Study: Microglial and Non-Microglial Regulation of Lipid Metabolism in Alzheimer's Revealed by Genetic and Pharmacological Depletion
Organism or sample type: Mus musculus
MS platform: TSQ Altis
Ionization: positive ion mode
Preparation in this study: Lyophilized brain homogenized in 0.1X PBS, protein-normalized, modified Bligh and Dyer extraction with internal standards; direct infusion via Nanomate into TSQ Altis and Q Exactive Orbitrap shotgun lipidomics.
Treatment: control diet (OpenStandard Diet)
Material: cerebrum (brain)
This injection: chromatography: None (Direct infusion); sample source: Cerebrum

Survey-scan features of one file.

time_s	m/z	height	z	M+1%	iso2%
7	991.4	1.3e5	-	-	-
9	951.4	1.6e5	-	-	-
9	603.6	1.4e5	-	-	-
9	875.8	1.3e5	-	-	-
9	888.1	9.7e4	-	-	-
9	919.1	8.0e4	-	-	-
10	937.1	1.3e5	-	-	-
10	567.8	1.2e5	-	-	-
10	585.8	1.2e5	-	-	-
10	976.0	1.1e5	-	-	-
10	922.2	6.8e4	-	-	-
12	617.6	1.1e5	-	-	-
13	912.0	1.3e5	-	-	-
13	541.8	9.0e4	-	-	-
14	607.0	1.5e5	-	-	-
14	652.9	1.2e5	-	-	-
14	511.8	1.2e5	-	-	-
14	998.1	1.1e5	-	-	-
15	901.8	1.5e5	-	-	-
15	614.0	1.2e5	-	-	-
16	970.9	1.5e5	-	-	-
16	874.0	1.4e5	-	-	-
16	994.7	1.1e5	-	-	-
16	941.2	1.0e5	-	-	-
17	988.9	1.4e5	-	-	-
17	655.0	1.3e5	-	-	-
17	664.0	1.0e5	-	-	-
18	575.7	1.5e5	-	-	-
18	539.1	1.4e5	-	-	-
18	908.9	1.3e5	-	-	-
18	586.4	1.2e5	-	-	-
18	588.8	1.2e5	-	-	-
18	863.3	1.2e5	-	-	-
19	948.2	1.4e5	-	-	-
19	557.2	1.4e5	-	-	-
19	641.1	1.4e5	-	-	-
19	612.5	1.4e5	-	-	-
19	981.3	1.3e5	-	-	-
20	920.8	1.5e5	-	-	-
20	882.3	1.4e5	-	-	-
21	618.0	1.4e5	-	-	-
21	950.7	1.1e5	-	-	-
22	883.4	1.4e5	-	-	-
22	500.3	1.1e5	-	-	-
23	826.0	1.5e5	-	-	-
23	830.9	1.5e5	-	-	-
23	567.9	1.4e5	-	-	-
23	869.2	1.2e5	-	-	-
23	586.7	1.2e5	-	-	-
24	611.2	1.5e5	-	-	-
24	894.0	1.5e5	-	-	-
24	639.9	1.4e5	-	-	-
24	665.0	1.4e5	-	-	-
24	560.9	1.3e5	-	-	-
24	952.0	1.2e5	-	-	-
24	994.7	1.2e5	-	-	-
25	591.0	1.4e5	-	-	-
25	706.1	1.3e5	-	-	-
25	927.0	1.2e5	-	-	-
25	959.8	9.6e4	-	-	-
26	701.1	1.6e5	-	-	-
27	619.2	1.5e5	-	-	-
27	930.8	1.4e5	-	-	-
27	989.7	1.3e5	-	-	-
27	581.9	1.2e5	-	-	-
28	661.8	1.5e5	-	-	-
28	625.7	1.5e5	-	-	-
28	630.1	1.4e5	-	-	-
28	583.9	1.3e5	-	-	-
29	557.6	1.5e5	-	-	-
29	956.2	1.5e5	-	-	-
29	512.6	1.4e5	-	-	-
29	540.2	8.0e4	-	-	-
30	554.8	1.5e5	-	-	-
31	658.2	1.5e5	-	-	-
31	918.3	1.4e5	-	-	-
31	971.8	1.2e5	-	-	-
31	994.1	1.1e5	-	-	-
31	955.1	1.1e5	-	-	-
31	933.0	8.9e4	-	-	-
32	976.2	1.5e5	-	-	-
32	991.0	1.5e5	-	-	-
32	979.8	1.4e5	-	-	-
32	660.9	1.4e5	-	-	-
32	659.9	1.4e5	-	-	-
32	949.0	1.2e5	-	-	-
32	609.9	1.1e5	-	-	-
33	595.7	1.4e5	-	-	-
33	980.2	1.3e5	-	-	-
33	545.9	1.1e5	-	-	-
34	881.2	1.6e5	-	-	-
34	939.3	1.4e5	-	-	-
34	546.8	1.4e5	-	-	-
34	952.3	9.9e4	-	-	-
34	568.3	8.6e4	-	-	-
35	643.7	1.4e5	-	-	-
36	875.0	1.6e5	-	-	-
36	878.1	1.5e5	-	-	-
36	874.0	1.4e5	-	-	-
36	880.0	1.2e5	-	-	-
37	616.3	1.2e5	-	-	-
37	521.8	1.1e5	-	-	-
38	611.1	1.3e5	-	-	-
38	892.8	1.3e5	-	-	-
38	948.0	1.2e5	-	-	-
38	541.7	1.1e5	-	-	-
39	981.7	1.4e5	-	-	-
39	543.8	1.1e5	-	-	-
39	500.4	8.2e4	-	-	-
40	964.8	1.6e5	-	-	-
40	642.8	1.5e5	-	-	-
40	943.6	1.4e5	-	-	-
40	513.7	1.3e5	-	-	-
40	570.9	1.3e5	-	-	-
40	518.3	1.1e5	-	-	-
40	523.6	9.6e4	-	-	-
41	972.4	1.5e5	1	91	-
41	979.3	1.3e5	-	-	-
41	644.3	1.2e5	-	-	-
41	885.2	1.2e5	-	-	-
42	977.2	1.6e5	-	-	-
42	715.5	1.5e5	-	-	-
42	661.3	1.4e5	-	-	-
42	941.2	1.3e5	-	-	-
42	538.5	1.2e5	-	-	-
42	610.3	1.2e5	-	-	-
42	584.3	1.1e5	-	-	-
43	656.0	1.3e5	-	-	-
43	537.0	1.1e5	-	-	-
44	616.3	1.5e5	-	-	-
44	702.2	1.5e5	-	-	-
44	920.1	1.4e5	-	-	-
44	645.9	1.3e5	-	-	-
44	591.9	1.1e5	-	-	-
45	951.1	1.6e5	-	-	-
45	593.9	1.6e5	-	-	-
45	998.9	1.6e5	-	-	-
45	942.5	1.6e5	-	-	-
45	920.8	1.5e5	-	-	-
45	635.0	1.5e5	-	-	-
45	979.7	1.4e5	-	-	-
45	567.8	1.2e5	-	-	-
46	668.3	1.6e5	-	-	-
46	530.0	1.5e5	-	-	-
46	612.5	1.5e5	-	-	-
46	985.9	1.2e5	1	88	-
46	512.7	1.2e5	-	-	-
46	544.8	1.2e5	-	-	-
47	705.3	1.5e5	-	-	-
47	606.2	1.3e5	-	-	-
47	558.0	1.2e5	-	-	-
47	569.6	1.1e5	-	-	-
48	545.7	1.3e5	-	-	-
48	966.9	1.1e5	-	-	-
49	938.3	1.6e5	-	-	-
49	629.0	1.6e5	-	-	-
49	578.5	1.3e5	-	-	-
49	713.0	1.3e5	-	-	-
49	615.8	1.2e5	-	-	-
49	568.2	8.6e4	-	-	-
50	702.6	1.3e5	-	-	-
51	949.2	1.5e5	1	92	-
51	994.2	1.4e5	-	-	-
51	611.1	1.3e5	-	-	-
51	656.8	1.2e5	-	-	-
52	902.9	1.5e5	-	-	-
52	612.9	1.5e5	-	-	-
52	558.5	1.2e5	-	-	-
52	521.8	1.1e5	-	-	-
52	565.9	9.9e4	-	-	-
52	546.6	9.2e4	-	-	-
53	970.3	1.5e5	-	-	-
53	550.5	1.5e5	-	-	-
54	515.3	1.5e5	-	-	-
54	618.4	1.5e5	-	-	-
54	530.3	1.5e5	-	-	-
54	627.1	1.4e5	-	-	-
54	584.6	1.4e5	-	-	-
54	935.9	1.3e5	-	-	-
54	617.5	1.3e5	-	-	-
54	605.8	1.3e5	-	-	-
54	636.3	1.2e5	-	-	-
54	557.2	1.2e5	-	-	-
55	644.8	1.6e5	-	-	-
55	986.9	1.5e5	1	98	-
55	606.9	1.5e5	-	-	-
55	689.5	1.5e5	-	-	-
55	569.1	1.4e5	-	-	-
55	656.3	1.3e5	-	-	-
55	634.7	1.3e5	-	-	-
55	570.1	1.2e5	-	-	-
56	539.3	1.5e5	-	-	-
56	513.9	1.4e5	-	-	-
56	559.8	1.3e5	-	-	-
56	662.2	1.2e5	-	-	-
56	539.9	1.1e5	-	-	-
57	968.6	1.6e5	-	-	-
57	671.4	1.5e5	-	-	-
57	989.9	1.5e5	-	-	-
57	935.0	1.5e5	-	-	-
